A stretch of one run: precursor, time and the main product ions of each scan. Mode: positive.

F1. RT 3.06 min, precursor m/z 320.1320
136.0622 / 100,
302.1586 / 45,
283.0325 / 18,
303.1621 / 16,
279.1140 / 15,
156.1063 / 15,
241.1727 / 14,
246.1340 / 14,
123.1179 / 13,
289.0643 / 13,
260.0933 / 12,
216.1256 / 10,
280.0311 / 10,
281.0660 / 10,
282.0806 / 10,
280.0599 / 10,
283.0695 / 10,
263.1288 / 9,
282.1348 / 9,
115.0427 / 9,
239.0008 / 9,
305.1118 / 8,
279.0446 / 8,
281.0999 / 8,
215.1505 / 7,
305.0919 / 7,
183.0180 / 7,
289.1249 / 7

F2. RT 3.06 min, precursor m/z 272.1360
202.0633 / 100,
228.0378 / 93,
169.0434 / 32,
191.9697 / 29,
230.0538 / 28,
231.0390 / 26,
203.0646 / 23,
235.0236 / 17,
191.9832 / 14,
116.0547 / 13,
213.0431 / 13,
233.0032 / 13,
184.0204 / 12,
190.9748 / 12,
208.9564 / 12,
190.9649 / 11,
99.9581 / 11,
212.0917 / 10,
213.9749 / 10,
213.0264 / 10,
253.1007 / 10,
231.0565 / 10,
230.0223 / 10,
181.9926 / 9,
187.0611 / 9,
187.0512 / 9,
234.0361 / 8,
233.0677 / 8

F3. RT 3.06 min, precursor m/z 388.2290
343.0272 / 100,
361.0307 / 43,
305.1000 / 42,
198.1527 / 37,
344.0403 / 26,
369.1554 / 25,
234.9187 / 24,
351.1839 / 24,
286.9951 / 23,
293.0526 / 19,
371.1380 / 19,
171.0616 / 16,
202.1069 / 16,
332.1024 / 16,
133.0768 / 15,
312.0859 / 15,
371.1543 / 15,
344.0983 / 14,
340.1369 / 14,
273.1008 / 14,
123.1253 / 14,
145.0471 / 13,
370.1474 / 13,
350.1215 / 13,
329.9447 / 13,
355.1255 / 12,
274.1003 / 12,
346.0468 / 12

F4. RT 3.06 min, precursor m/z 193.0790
152.0288 / 100,
113.9653 / 50,
193.0761 / 49,
151.0173 / 22,
152.0056 / 17,
72.9387 / 15,
177.0216 / 14,
134.0186 / 14,
177.0545 / 12,
145.0253 / 11,
148.0749 / 11,
173.9854 / 11,
153.0107 / 11,
170.0159 / 11,
179.0230 / 10,
114.9643 / 10,
178.0501 / 9,
155.0275 / 9,
123.1196 / 8,
177.1043 / 8,
137.0185 / 8,
151.1130 / 8,
169.0341 / 8,
119.0621 / 7,
73.9384 / 7,
151.0505 / 7,
155.0369 / 7,
164.0734 / 6

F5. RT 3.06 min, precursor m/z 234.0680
195.0216 / 100,
197.0370 / 89,
194.9488 / 89,
188.0686 / 80,
195.9336 / 77,
215.1191 / 67,
149.0247 / 65,
193.0430 / 58,
193.0062 / 48,
150.9635 / 39,
133.0509 / 36,
194.0412 / 35,
197.0752 / 31,
189.0807 / 30,
145.0696 / 29,
195.0087 / 27,
193.0556 / 26,
132.9647 / 25,
216.0661 / 25,
194.9710 / 23,
193.9364 / 22,
205.0954 / 21,
195.9730 / 21,
215.0489 / 21,
110.9844 / 21,
194.1074 / 21,
195.0632 / 19,
197.0001 / 18

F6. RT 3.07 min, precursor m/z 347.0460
309.1290 / 100,
333.1123 / 50,
263.0825 / 44,
289.0008 / 42,
217.0634 / 39,
124.0419 / 37,
187.0784 / 35,
128.9724 / 34,
331.1777 / 33,
298.0883 / 30,
291.0810 / 29,
328.3976 / 28,
305.0580 / 28,
318.1519 / 27,
121.0958 / 26,
309.0539 / 24,
269.0827 / 23,
286.1599 / 23,
175.0499 / 23,
311.0541 / 23,
306.0871 / 23,
329.9930 / 22,
201.1323 / 22,
288.0332 / 21,
230.0890 / 21,
244.9959 / 21,
233.0122 / 20,
331.1434 / 20

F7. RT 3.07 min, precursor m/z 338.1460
301.0876 / 100,
301.1049 / 63,
324.0483 / 49,
297.1234 / 48,
255.0911 / 37,
281.1312 / 28,
227.1046 / 27,
323.1507 / 27,
135.1137 / 26,
277.1914 / 26,
297.0543 / 25,
268.0640 / 25,
279.1191 / 22,
283.1445 / 21,
321.0845 / 20,
320.1545 / 20,
296.0883 / 19,
319.1582 / 18,
273.1014 / 18,
136.0624 / 17,
296.1416 / 17,
296.1184 / 17,
257.1029 / 17,
299.0140 / 16,
291.1689 / 16,
174.1367 / 16,
321.1128 / 16,
214.9836 / 15

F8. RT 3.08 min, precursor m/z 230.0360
190.0230 / 100,
187.1230 / 99,
189.1406 / 84,
215.1259 / 76,
214.0638 / 72,
188.0741 / 69,
215.1142 / 63,
188.0614 / 58,
190.9910 / 51,
191.0311 / 46,
189.0121 / 45,
193.0497 / 41,
191.0532 / 40,
122.0923 / 38,
196.0559 / 38,
196.1019 / 38,
190.0107 / 37,
213.9631 / 33,
192.9839 / 32,
107.0627 / 32,
190.0823 / 31,
163.0314 / 31,
212.0747 / 30,
212.0896 / 28,
207.0578 / 26,
189.0842 / 24,
213.0354 / 24,
187.0570 / 23

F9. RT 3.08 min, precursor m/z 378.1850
360.2029 / 100,
361.2050 / 13,
314.1527 / 3,
210.1397 / 3,
328.1073 / 3,
358.1952 / 3,
337.1694 / 2,
363.1189 / 2,
348.0547 / 2,
361.1353 / 2,
340.2127 / 2,
302.1919 / 2,
199.1209 / 2,
361.1805 / 2,
364.2055 / 2,
340.2530 / 2,
136.0569 / 2,
359.1491 / 2,
276.0591 / 1,
338.9797 / 1,
208.0726 / 1,
320.1600 / 1,
359.1911 / 1,
315.1076 / 1,
319.1354 / 1,
339.0454 / 1,
362.2087 / 1,
107.0877 / 1

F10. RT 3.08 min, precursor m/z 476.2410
476.2458 / 100,
262.1273 / 52,
244.1150 / 28,
216.1257 / 22,
115.0554 / 14,
186.0677 / 13,
288.1424 / 8,
187.0623 / 8,
114.0517 / 8,
159.0632 / 8,
123.1161 / 7,
389.1229 / 7,
264.0012 / 6,
291.0578 / 6,
263.1207 / 6,
387.9176 / 6,
245.1229 / 6,
419.1736 / 6,
429.1671 / 5,
171.1255 / 5,
245.2411 / 5,
246.1280 / 5,
436.0532 / 5,
355.0072 / 5,
433.0844 / 5,
448.1965 / 5,
205.0641 / 5,
416.0685 / 5

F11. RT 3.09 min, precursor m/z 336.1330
295.0041 / 100,
251.0144 / 28,
296.0076 / 15,
322.2468 / 15,
136.0647 / 11,
248.9928 / 9,
304.1859 / 4,
145.0293 / 4,
265.0816 / 4,
177.0559 / 4,
207.0225 / 4,
295.1760 / 4,
296.0472 / 3,
302.1642 / 3,
320.1865 / 3,
203.0442 / 3,
317.0952 / 3,
295.0760 / 3,
253.0229 / 3,
320.1629 / 3,
317.0587 / 3,
318.1071 / 3,
267.0177 / 3,
254.0317 / 3,
278.0545 / 3,
175.9995 / 3,
297.0081 / 3,
209.1705 / 2

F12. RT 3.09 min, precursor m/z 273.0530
226.1018 / 100,
233.0017 / 67,
254.0986 / 37,
189.0164 / 28,
196.0923 / 17,
234.0087 / 15,
254.0665 / 15,
203.0450 / 14,
227.1046 / 14,
255.0427 / 13,
244.1122 / 13,
233.0684 / 12,
255.0807 / 12,
188.9060 / 11,
231.0912 / 10,
236.0906 / 10,
187.0751 / 10,
256.1107 / 9,
234.0376 / 8,
190.9414 / 8,
116.0521 / 8,
237.0316 / 7,
255.1103 / 7,
230.9641 / 7,
187.0548 / 7,
231.0042 / 7,
233.0327 / 6,
110.0358 / 6

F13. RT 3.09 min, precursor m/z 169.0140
130.0088 / 100,
86.0190 / 26,
88.9824 / 22,
150.0018 / 18,
96.9595 / 17,
122.0087 / 11,
128.9509 / 10,
116.0478 / 10,
78.9968 / 10,
141.0710 / 7,
102.0130 / 6,
150.0547 / 6,
131.1505 / 6,
128.0484 / 6,
129.9633 / 5,
151.0052 / 4,
131.0061 / 4,
108.9642 / 4,
153.9973 / 4,
154.0759 / 4,
152.0137 / 4,
141.0623 / 3,
97.0104 / 3,
78.9849 / 3,
128.0603 / 3

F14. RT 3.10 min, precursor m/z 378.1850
360.2038 / 100,
361.2047 / 18,
136.0666 / 6,
216.0897 / 4,
293.0695 / 4,
341.1081 / 4,
340.2029 / 3,
290.9411 / 3,
270.0493 / 3,
336.1098 / 2,
137.0631 / 2,
231.1283 / 2,
322.0411 / 2,
315.0806 / 2,
336.0713 / 2,
255.0348 / 2,
302.9471 / 2,
339.0723 / 2,
234.1777 / 2,
291.0967 / 2,
345.1308 / 2,
364.1253 / 2,
353.1200 / 2,
315.1133 / 1,
361.1248 / 1,
362.1987 / 1,
196.1404 / 1,
260.0303 / 1

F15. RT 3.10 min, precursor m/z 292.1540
251.0145 / 100,
251.0482 / 76,
204.9496 / 76,
254.0925 / 45,
207.0210 / 41,
255.0070 / 41,
222.9574 / 32,
277.1030 / 22,
183.0088 / 20,
124.1159 / 19,
254.0461 / 19,
252.0111 / 19,
251.0875 / 18,
235.0523 / 17,
252.0874 / 17,
192.0568 / 15,
274.1538 / 15,
250.9520 / 14,
191.0692 / 14,
205.0042 / 14,
253.0655 / 14,
255.0927 / 13,
292.1575 / 13,
123.1161 / 13,
275.1395 / 12,
248.9955 / 12,
263.1390 / 12,
277.1694 / 12

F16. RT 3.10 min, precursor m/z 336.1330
295.0023 / 100,
251.0110 / 20,
248.9969 / 10,
136.0608 / 7,
207.0201 / 6,
177.0571 / 4,
296.0064 / 4,
320.1701 / 4,
336.1339 / 4,
318.1579 / 3,
321.1544 / 3,
182.0436 / 3,
205.0120 / 3,
261.0772 / 3,
297.1014 / 2,
299.0830 / 2,
295.0553 / 2,
295.0388 / 2,
279.0495 / 2,
322.0330 / 2,
217.0225 / 2,
295.0772 / 2,
322.1864 / 2,
130.0627 / 2,
231.9460 / 2,
252.0134 / 2,
145.1043 / 2,
334.1104 / 2

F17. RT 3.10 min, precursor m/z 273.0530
226.1043 / 100,
256.1106 / 76,
257.0602 / 69,
233.0108 / 62,
247.1072 / 61,
172.8617 / 60,
190.9432 / 56,
186.9759 / 55,
231.0876 / 47,
234.0053 / 46,
254.0985 / 43,
231.0258 / 43,
193.0094 / 43,
234.9149 / 40,
257.1031 / 39,
232.0190 / 37,
189.0177 / 35,
232.9962 / 33,
172.9362 / 32,
238.9020 / 30,
240.1418 / 30,
255.0879 / 29,
229.0675 / 27,
244.1089 / 26,
226.0367 / 26,
255.0434 / 26,
236.0237 / 25,
227.0559 / 25

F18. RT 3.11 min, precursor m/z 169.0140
130.0098 / 100,
78.9980 / 28,
96.9612 / 21,
86.0173 / 19,
88.9810 / 18,
128.9532 / 18,
169.0152 / 6,
60.9878 / 5,
130.0944 / 5,
127.0540 / 5,
167.0786 / 5,
148.0156 / 5,
141.0532 / 5,
94.9676 / 4,
150.0631 / 4,
147.0243 / 4,
148.0250 / 4,
131.0122 / 4,
144.0710 / 4,
130.9866 / 4,
111.0500 / 3,
102.0108 / 3,
167.0644 / 3,
154.0820 / 3,
114.9685 / 3,
118.0736 / 3,
126.9599 / 3,
65.0413 / 2

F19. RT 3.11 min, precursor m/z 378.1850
360.2029 / 100,
216.0886 / 30,
319.0756 / 22,
345.1325 / 19,
361.2070 / 15,
321.0616 / 9,
361.1893 / 5,
337.0806 / 5,
337.0976 / 4,
347.2177 / 4,
362.0787 / 4,
340.2481 / 3,
151.0377 / 3,
333.1188 / 3,
181.0486 / 3,
217.0897 / 3,
362.1324 / 2,
297.0432 / 2,
360.1166 / 2,
339.0508 / 2,
346.1440 / 2,
363.0900 / 2,
178.0828 / 2,
299.1773 / 2,
346.1254 / 2,
347.0754 / 2,
120.0465 / 2,
293.1726 / 2

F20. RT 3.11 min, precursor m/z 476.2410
262.1262 / 100,
216.1226 / 55,
151.0409 / 36,
244.1256 / 26,
433.0460 / 26,
361.0513 / 25,
217.1281 / 21,
352.0835 / 20,
378.0371 / 18,
244.1135 / 17,
159.0652 / 16,
290.0161 / 15,
390.1053 / 15,
81.0736 / 14,
263.1286 / 14,
431.0773 / 14,
71.0553 / 14,
317.0622 / 14,
376.7340 / 13,
402.1730 / 13,
299.1668 / 13,
416.1234 / 13,
437.1862 / 13,
195.0504 / 12,
427.0504 / 12,
461.2047 / 12,
102.0959 / 12,
333.1413 / 12

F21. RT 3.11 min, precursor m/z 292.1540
255.0109 / 100,
222.9627 / 49,
211.0166 / 47,
123.9990 / 44,
253.0334 / 39,
252.0473 / 36,
206.9690 / 36,
251.0486 / 35,
292.1566 / 34,
209.0319 / 30,
253.0725 / 30,
250.9810 / 27,
272.0424 / 24,
233.0908 / 23,
234.9992 / 21,
167.0220 / 20,
202.1051 / 20,
212.0171 / 20,
204.9459 / 19,
194.9079 / 18,
130.9810 / 18,
151.0387 / 18,
274.0785 / 17,
176.9452 / 17,
223.0455 / 17,
160.9575 / 16,
235.0544 / 15,
254.9943 / 15

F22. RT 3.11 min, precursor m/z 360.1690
319.0739 / 100,
136.0612 / 23,
345.0932 / 17,
320.0780 / 15,
317.0609 / 15,
323.0921 / 12,
346.0198 / 11,
326.0616 / 10,
345.0773 / 9,
326.1608 / 9,
323.0651 / 9,
305.0456 / 9,
344.0731 / 9,
321.1010 / 9,
333.0885 / 9,
342.0900 / 8,
328.0839 / 8,
239.0201 / 7,
281.0837 / 7,
295.0886 / 7,
326.1950 / 7,
276.1396 / 7,
117.0599 / 7,
346.0371 / 7,
216.1577 / 6,
256.1231 / 6,
197.0490 / 6,
329.0111 / 6

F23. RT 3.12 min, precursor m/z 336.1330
319.0739 / 100,
317.1473 / 30,
321.0621 / 24,
321.0457 / 20,
320.1794 / 18,
295.0693 / 14,
321.0873 / 13,
320.0757 / 13,
275.0867 / 11,
252.0445 / 11,
299.0713 / 10,
295.0438 / 10,
293.9587 / 10,
253.0247 / 9,
249.0048 / 9,
318.1520 / 9,
298.0497 / 9,
251.0135 / 8,
239.0137 / 7,
245.0405 / 7,
322.0547 / 6,
210.9632 / 6,
304.0880 / 6,
253.0115 / 6,
275.1530 / 6,
257.0148 / 6,
295.0045 / 6,
178.0493 / 5

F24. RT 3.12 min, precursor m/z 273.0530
190.9441 / 100,
232.0129 / 46,
259.1492 / 42,
231.0108 / 41,
233.0585 / 38,
231.9764 / 37,
233.9919 / 37,
188.9011 / 37,
235.0495 / 37,
233.0236 / 33,
254.0956 / 33,
233.0774 / 31,
167.0072 / 31,
226.1032 / 31,
235.0240 / 31,
185.0149 / 29,
256.0594 / 28,
233.9575 / 28,
232.0668 / 27,
259.1339 / 26,
258.0386 / 24,
233.0419 / 24,
256.1089 / 23,
255.1292 / 22,
188.0087 / 22,
259.0314 / 21,
189.0274 / 20,
226.0458 / 20

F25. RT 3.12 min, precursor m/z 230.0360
205.1292 / 100,
192.0258 / 82,
211.0534 / 79,
212.0929 / 74,
167.0667 / 70,
189.0453 / 68,
192.9982 / 65,
213.0121 / 61,
179.0673 / 59,
215.1158 / 51,
193.0409 / 48,
183.0493 / 46,
171.0702 / 46,
135.0844 / 43,
184.0794 / 42,
191.0788 / 42,
197.0007 / 37,
170.0537 / 34,
188.0791 / 34,
202.1056 / 33,
147.0837 / 30,
175.0269 / 30,
187.1251 / 30,
188.9900 / 30,
206.0832 / 30,
171.0018 / 30,
202.9716 / 30,
216.1199 / 29

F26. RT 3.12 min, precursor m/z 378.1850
360.2037 / 100,
319.0747 / 98,
321.0557 / 28,
361.2072 / 24,
337.0838 / 23,
151.0375 / 14,
361.0885 / 13,
320.0797 / 12,
363.0999 / 6,
364.1225 / 6,
295.0718 / 6,
339.0789 / 6,
275.0842 / 5,
239.0153 / 5,
334.0956 / 4,
360.1144 / 4,
364.1391 / 4,
136.0628 / 4,
348.9696 / 4,
335.0639 / 3,
279.0456 / 3,
216.0874 / 3,
327.0852 / 3,
370.9996 / 3,
321.0887 / 3,
245.0404 / 3,
345.1268 / 3,
339.0610 / 3

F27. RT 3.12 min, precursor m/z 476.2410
476.2421 / 100,
244.1155 / 98,
262.1317 / 59,
361.0515 / 50,
262.1134 / 46,
361.0271 / 45,
123.1155 / 39,
413.1137 / 37,
216.1248 / 33,
393.1846 / 32,
251.1061 / 32,
151.0318 / 30,
319.0356 / 30,
151.0421 / 28,
235.0518 / 28,
431.0341 / 26,
402.1407 / 25,
421.0141 / 23,
461.2268 / 23,
346.0212 / 23,
402.0075 / 23,
439.2335 / 23,
326.1718 / 22,
435.1046 / 22,
436.0278 / 21,
133.0545 / 21,
241.0987 / 21,
136.0645 / 20

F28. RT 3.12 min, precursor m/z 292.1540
211.0157 / 100,
253.0323 / 53,
229.0290 / 51,
211.0263 / 39,
252.0469 / 38,
252.0242 / 25,
185.1229 / 24,
187.0811 / 24,
190.9431 / 24,
251.0569 / 23,
275.1130 / 23,
237.0116 / 23,
253.0028 / 21,
236.0055 / 20,
254.0490 / 19,
250.9664 / 18,
255.0243 / 17,
230.0378 / 16,
222.9585 / 16,
263.1359 / 15,
202.1098 / 15,
188.0315 / 14,
161.9183 / 14,
167.0264 / 14,
233.0438 / 14,
252.0057 / 14,
273.1186 / 13,
210.9598 / 13

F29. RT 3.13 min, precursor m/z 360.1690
319.0760 / 100,
333.0959 / 45,
320.0789 / 30,
334.1025 / 15,
321.0559 / 14,
317.0603 / 13,
346.0302 / 11,
305.0652 / 10,
321.0858 / 10,
344.1709 / 8,
136.0641 / 7,
333.2331 / 7,
275.0895 / 7,
344.0724 / 6,
275.0759 / 6,
345.0920 / 6,
285.0316 / 5,
333.2831 / 5,
337.0808 / 5,
343.0443 / 5,
123.1152 / 5,
305.0493 / 5,
301.1023 / 5,
341.1021 / 5,
239.0169 / 5,
116.1052 / 5,
282.0847 / 4,
346.1487 / 4

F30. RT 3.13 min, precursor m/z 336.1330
319.0753 / 100,
320.0828 / 21,
321.0558 / 16,
295.0473 / 16,
275.0826 / 16,
317.1483 / 15,
321.0965 / 11,
296.0418 / 9,
318.1810 / 9,
295.0750 / 9,
239.0123 / 9,
318.1608 / 9,
297.0127 / 9,
245.0366 / 8,
136.0596 / 7,
209.0086 / 7,
320.1525 / 7,
252.0420 / 7,
321.0399 / 7,
177.0531 / 6,
294.0646 / 6,
253.0377 / 6,
295.0182 / 6,
317.0930 / 6,
96.1221 / 6,
320.1843 / 5,
160.0449 / 5,
121.0322 / 5

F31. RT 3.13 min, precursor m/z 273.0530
190.9430 / 100,
232.0193 / 81,
259.1441 / 71,
192.9600 / 45,
188.0308 / 34,
188.1498 / 31,
254.0423 / 30,
234.0343 / 25,
234.9125 / 24,
233.0692 / 20,
256.1134 / 19,
231.0183 / 19,
213.0644 / 19,
255.0771 / 18,
95.0486 / 17,
235.0565 / 17,
211.0912 / 16,
233.0243 / 16,
244.1118 / 16,
231.0332 / 16,
233.0442 / 16,
162.9430 / 16,
208.9499 / 16,
231.1493 / 15,
231.9759 / 15,
198.0813 / 15,
195.0628 / 14,
254.0794 / 14

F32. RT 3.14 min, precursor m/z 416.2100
216.1238 / 100,
159.0658 / 21,
123.1174 / 10,
217.1264 / 10,
242.1384 / 5,
102.0923 / 5,
115.0382 / 5,
99.0448 / 3,
176.0913 / 3,
84.0819 / 2,
81.0703 / 2,
160.0698 / 1,
361.0497 / 1,
218.1308 / 1,
298.2022 / 1

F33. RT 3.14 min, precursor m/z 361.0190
319.0724 / 100,
321.0756 / 84,
136.0638 / 82,
333.0974 / 68,
272.0258 / 43,
321.0612 / 37,
319.2316 / 32,
345.0853 / 32,
346.1245 / 28,
91.0458 / 27,
321.1590 / 27,
320.0830 / 27,
257.0660 / 26,
272.9486 / 24,
320.0627 / 23,
277.0930 / 23,
317.0924 / 22,
303.0630 / 21,
341.2382 / 20,
273.1099 / 20,
301.0547 / 18,
322.0676 / 18,
315.1016 / 17,
313.0583 / 17,
344.1293 / 16,
344.0594 / 15,
299.0865 / 15,
328.1082 / 15

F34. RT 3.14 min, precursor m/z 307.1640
289.1003 / 100,
269.0590 / 60,
200.1477 / 40,
116.1075 / 32,
239.0489 / 29,
245.1104 / 27,
216.1257 / 25,
268.0676 / 24,
271.0929 / 22,
123.1160 / 21,
290.1067 / 20,
202.1133 / 20,
267.0832 / 18,
273.0680 / 14,
227.1041 / 13,
265.0963 / 12,
139.0290 / 12,
251.0529 / 12,
291.1141 / 11,
267.0413 / 11,
293.0453 / 11,
246.1153 / 11,
261.0693 / 10,
202.1013 / 10,
250.0672 / 10,
267.0095 / 9,
209.0325 / 9,
249.0694 / 9

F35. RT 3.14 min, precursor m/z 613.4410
553.2388 / 100,
399.2818 / 69,
116.1084 / 47,
298.2082 / 44,
116.0982 / 37,
493.2245 / 30,
509.2233 / 30,
119.0828 / 29,
247.1349 / 29,
356.0753 / 29,
335.1081 / 27,
579.2070 / 25,
434.1840 / 25,
479.9956 / 24,
596.2317 / 23,
247.0182 / 23,
334.0718 / 23,
367.0581 / 23,
553.2936 / 22,
570.2167 / 22,
227.0945 / 22,
271.0904 / 22,
414.1074 / 22,
527.1615 / 22,
568.2101 / 22,
324.2153 / 21,
443.0666 / 20,
569.1360 / 20

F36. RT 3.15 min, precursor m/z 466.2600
434.2395 / 100,
349.1301 / 52,
407.1495 / 47,
447.2640 / 42,
434.2211 / 37,
435.2409 / 32,
299.0972 / 28,
335.0905 / 27,
449.1333 / 26,
388.1393 / 24,
420.0956 / 23,
419.1021 / 23,
407.0353 / 23,
448.2472 / 22,
249.1939 / 22,
403.1807 / 21,
405.1540 / 21,
423.1366 / 21,
450.1646 / 21,
433.1459 / 20,
421.1026 / 19,
429.1914 / 19,
409.0738 / 19,
452.1877 / 19,
289.0980 / 18,
448.2118 / 18,
425.0487 / 18,
375.1298 / 18

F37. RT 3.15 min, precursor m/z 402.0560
319.0663 / 100,
365.0663 / 53,
372.1089 / 49,
275.0776 / 48,
315.0839 / 42,
386.1940 / 39,
361.0611 / 31,
340.0703 / 28,
361.0899 / 27,
320.0714 / 25,
190.1472 / 25,
360.0869 / 23,
372.0895 / 22,
102.0924 / 20,
347.1131 / 19,
342.0356 / 18,
367.1453 / 18,
383.1157 / 17,
224.1625 / 17,
339.1259 / 16,
357.1559 / 15,
359.1234 / 15,
289.0970 / 15,
224.2347 / 15,
273.0510 / 15,
275.2041 / 14,
355.1134 / 14,
365.1323 / 14

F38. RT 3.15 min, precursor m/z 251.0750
232.1331 / 100,
234.0273 / 87,
233.0733 / 67,
211.0591 / 60,
209.0350 / 58,
209.0017 / 49,
233.1318 / 44,
235.0285 / 40,
194.9482 / 39,
193.0495 / 34,
197.0289 / 33,
235.0604 / 33,
169.0780 / 28,
212.9853 / 26,
237.0755 / 25,
187.1391 / 25,
191.0514 / 25,
157.0781 / 23,
189.0500 / 20,
193.0906 / 20,
204.9566 / 19,
215.1150 / 18,
153.0103 / 18,
232.1478 / 17,
166.9797 / 17,
204.0350 / 17,
193.0094 / 16,
213.0432 / 16

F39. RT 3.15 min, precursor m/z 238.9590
220.1338 / 100,
197.0388 / 40,
192.1420 / 15,
221.1358 / 14,
223.0538 / 9,
197.9307 / 9,
201.0652 / 8,
153.0479 / 8,
211.0518 / 7,
183.0596 / 7,
183.9386 / 5,
199.0674 / 5,
224.0837 / 4,
197.0610 / 4,
199.0187 / 4,
197.0781 / 4,
154.1384 / 4,
109.0518 / 3,
195.0225 / 3,
113.0196 / 3,
198.0368 / 3,
199.0493 / 3,
179.0245 / 3,
200.0499 / 3,
227.0971 / 3,
182.0404 / 3,
183.0716 / 3,
225.0755 / 3

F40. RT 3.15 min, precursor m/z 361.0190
136.0616 / 100,
320.0714 / 19,
346.1891 / 18,
319.0667 / 12,
275.0692 / 11,
321.0795 / 7,
315.0576 / 7,
193.1163 / 6,
273.0710 / 5,
346.1660 / 5,
319.0466 / 5,
323.0883 / 4,
254.9561 / 4,
211.1338 / 4,
317.1005 / 4,
333.1119 / 4,
178.0273 / 4,
345.0845 / 4,
322.0703 / 4,
344.1793 / 4,
299.0326 / 3,
282.9420 / 3,
89.0574 / 3,
319.1324 / 3,
345.0468 / 3,
276.0643 / 3,
320.0344 / 3,
314.1075 / 3

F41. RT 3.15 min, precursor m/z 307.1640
289.1017 / 100,
267.0844 / 24,
245.1044 / 19,
269.0586 / 16,
267.0399 / 16,
307.1617 / 16,
262.0242 / 14,
201.0782 / 14,
96.0470 / 13,
223.0519 / 13,
268.0539 / 12,
291.1077 / 11,
267.0966 / 10,
227.0976 / 10,
290.1124 / 9,
291.0782 / 9,
199.9409 / 9,
272.0890 / 9,
84.0856 / 8,
271.0873 / 8,
269.0266 / 7,
187.0829 / 7,
202.1055 / 7,
273.1111 / 7,
290.0010 / 7,
251.0833 / 7,
216.1334 / 7,
159.1049 / 7

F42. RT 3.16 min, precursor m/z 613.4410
358.0630 / 100,
476.0009 / 97,
427.1875 / 85,
553.2397 / 78,
102.0555 / 77,
403.9500 / 75,
291.9185 / 74,
257.1035 / 71,
320.1095 / 69,
341.0820 / 67,
465.1761 / 66,
216.1245 / 63,
318.1014 / 61,
367.0977 / 57,
577.2537 / 56,
369.2220 / 56,
378.9917 / 52,
330.1265 / 49,
472.0614 / 48,
578.2603 / 44,
116.1107 / 43,
186.0958 / 42,
164.0465 / 41,
379.0296 / 41,
507.0544 / 39,
569.0676 / 39,
597.3159 / 39,
511.0839 / 37

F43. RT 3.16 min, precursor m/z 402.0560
273.0358 / 100,
363.1021 / 50,
344.1587 / 43,
347.1260 / 39,
315.1082 / 39,
102.0949 / 39,
316.1203 / 36,
175.0663 / 35,
275.0844 / 34,
365.1033 / 34,
362.0566 / 33,
365.0625 / 33,
396.9285 / 30,
341.0543 / 30,
386.0850 / 29,
370.1356 / 28,
159.0632 / 27,
318.0754 / 26,
339.0645 / 25,
364.0916 / 24,
227.0494 / 23,
362.1120 / 22,
301.0506 / 22,
213.0321 / 21,
388.0723 / 21,
190.1494 / 21,
383.1276 / 21,
363.1185 / 20

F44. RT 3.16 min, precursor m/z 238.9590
197.0377 / 100,
199.0223 / 38,
182.0395 / 38,
153.0467 / 33,
197.9315 / 28,
220.1394 / 26,
197.9794 / 24,
224.0892 / 19,
224.9911 / 19,
220.9908 / 18,
198.0380 / 15,
184.0721 / 15,
223.0829 / 14,
211.0517 / 14,
183.9328 / 14,
201.0737 / 13,
182.1437 / 13,
200.0528 / 13,
221.1306 / 11,
201.0334 / 11,
95.0803 / 10,
181.0482 / 10,
130.0246 / 9,
182.0500 / 9,
176.0663 / 9,
225.0603 / 8,
223.0452 / 7,
178.9772 / 7

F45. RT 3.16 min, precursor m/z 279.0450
201.0482 / 100,
254.1294 / 25,
240.9891 / 19,
157.0755 / 18,
196.9979 / 14,
185.0725 / 11,
202.0463 / 9,
130.0656 / 7,
193.0133 / 6,
239.0860 / 5,
192.9980 / 4,
239.0442 / 4,
236.8715 / 4,
262.1608 / 4

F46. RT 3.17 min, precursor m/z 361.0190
136.0617 / 100,
346.1973 / 25,
346.1809 / 16,
211.1345 / 11,
284.1882 / 6,
320.0716 / 6,
237.0104 / 5,
328.0911 / 5,
274.1134 / 5,
290.0051 / 5,
305.0807 / 4,
323.0675 / 4,
281.0535 / 4,
319.1104 / 4,
211.1249 / 4,
323.0805 / 4,
302.1840 / 4,
302.0551 / 4,
245.0095 / 4,
279.9878 / 4,
301.0950 / 4,
170.1116 / 3,
137.0597 / 3,
321.0860 / 3,
328.1744 / 3,
345.1414 / 3,
324.0648 / 3,
275.1458 / 3

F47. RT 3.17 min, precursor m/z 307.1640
268.0613 / 100,
267.0971 / 74,
289.0995 / 62,
269.0189 / 58,
249.0698 / 57,
307.1674 / 52,
269.0649 / 43,
268.0486 / 42,
288.1479 / 32,
290.1022 / 32,
268.0919 / 31,
269.0324 / 28,
289.1561 / 27,
209.0294 / 27,
123.1199 / 26,
116.9745 / 25,
289.1900 / 23,
263.0941 / 22,
190.0821 / 22,
267.0465 / 22,
266.0993 / 19,
135.9941 / 19,
195.0343 / 19,
292.1113 / 18,
267.0334 / 18,
245.1115 / 18,
227.0434 / 18,
220.9892 / 17

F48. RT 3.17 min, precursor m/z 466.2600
334.1897 / 100,
466.2592 / 19,
335.1925 / 14,
290.1644 / 14,
136.0612 / 11,
124.0398 / 7,
447.1304 / 6,
425.1156 / 5,
387.1154 / 5,
434.2414 / 5,
386.8786 / 4,
448.1218 / 4,
425.1651 / 4,
336.1911 / 4,
136.1138 / 4,
423.3284 / 3,
425.2711 / 3,
283.0672 / 3,
448.1584 / 3,
405.0310 / 3,
279.0790 / 3,
419.0921 / 3,
303.0848 / 3,
181.0529 / 3,
367.0845 / 3,
335.1759 / 2,
248.0700 / 2,
448.0924 / 2

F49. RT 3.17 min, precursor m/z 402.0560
387.0815 / 100,
343.0833 / 67,
347.1190 / 62,
84.0858 / 61,
361.0535 / 58,
363.0969 / 56,
316.8402 / 51,
363.2073 / 48,
387.1134 / 44,
364.1035 / 41,
345.0708 / 36,
319.0701 / 35,
361.0807 / 34,
382.4144 / 33,
233.0627 / 32,
255.0503 / 32,
321.3879 / 32,
385.1943 / 32,
320.1489 / 32,
388.0978 / 31,
322.1671 / 31,
365.1162 / 30,
167.0804 / 30,
341.9367 / 30,
172.0817 / 30,
318.9903 / 30,
383.1570 / 30,
340.1089 / 29

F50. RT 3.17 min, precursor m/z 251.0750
210.0081 / 100,
165.0120 / 48,
130.0636 / 41,
209.0404 / 40,
212.9922 / 39,
167.0634 / 37,
157.0753 / 34,
207.0591 / 27,
121.0972 / 25,
194.9667 / 22,
212.0519 / 21,
237.0315 / 20,
211.0580 / 19,
166.0168 / 18,
199.0168 / 18,
235.0512 / 18,
185.0722 / 18,
167.9492 / 17,
236.0709 / 17,
234.1148 / 17,
208.1335 / 16,
151.0726 / 16,
236.1317 / 16,
211.0486 / 15,
235.1152 / 15,
191.9956 / 14,
232.1300 / 14,
148.0131 / 13

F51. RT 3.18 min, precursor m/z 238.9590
197.0391 / 100,
223.0876 / 28,
197.9275 / 28,
224.0367 / 27,
199.0606 / 19,
183.9327 / 14,
199.0157 / 14,
224.0842 / 12,
197.0779 / 10,
179.0665 / 10,
153.0504 / 10,
181.0790 / 10,
198.0382 / 10,
208.9799 / 10,
198.0657 / 9,
220.1373 / 8,
155.0723 / 8,
162.0554 / 8,
199.0470 / 7,
148.9978 / 7,
160.9220 / 7,
198.9778 / 7,
201.1471 / 7,
221.1677 / 7,
182.0435 / 7,
197.0616 / 6,
201.0731 / 6,
91.0551 / 6

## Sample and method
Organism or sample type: Lecanicillium psalliotae
Acquired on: Xevo TQ MS
Sample: strain: H35; medium: white rice
Project: L psaliote H35 pure compared on three substrates
MassIVE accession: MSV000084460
